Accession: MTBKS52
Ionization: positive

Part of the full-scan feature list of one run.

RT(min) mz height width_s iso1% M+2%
14.07 494.187 2.7e1 5 - -
14.07 537.208 2.3e1 5 - -
14.07 144.986 1.3e1 3 - -
14.08 483.273 4.1e1 7 42 -
14.08 100.957 9.1e0 11 - -
14.08 224.991 5.1e0 6 - -
14.09 702.542 1.8e1 5 - -
14.09 543.183 1.5e1 2 - -
14.09 399.316 1.1e1 6 - -
14.09 102.129 9.4e0 5 - -
14.09 149.055 8.6e0 4 - -
14.09 751.510 8.1e0 4 - -
14.10 112.521 2.7e1 6 - -
14.10 223.993 2.3e1 4 - -
14.10 167.995 7.6e0 8 - -
14.10 290.614 4.1e1 29 - -
14.10 337.284 2.6e1 6 - -
14.10 578.191 1.9e1 4 - -
14.10 502.220 1.5e1 5 - -
14.10 578.578 6.1e0 6 - -
14.11 487.111 1.3e1 4 - -
14.11 507.267 1.1e1 4 - -
14.12 269.092 2.1e1 4 - -
14.12 685.133 1.7e1 9 - -
14.12 453.387 1.0e1 4 - -
14.13 966.546 1.7e1 5 - -
14.13 619.430 6.2e0 3 - -
14.14 270.600 3.4e1 10 - -
14.14 145.958 1.8e1 3 - -
14.14 309.106 1.3e1 3 - -
14.14 1023.473 1.2e1 8 - -
14.15 506.263 3.2e1 5 - -
14.15 115.964 1.9e1 3 - -
14.16 538.197 1.4e1 4 - -
14.16 509.426 6.1e0 7 - -
14.16 158.969 1.7e1 6 - -
14.16 526.424 1.3e1 7 - -
14.16 353.346 1.2e1 3 - -
14.16 123.119 8.1e0 7 - -
14.17 337.276 2.1e1 13 - -
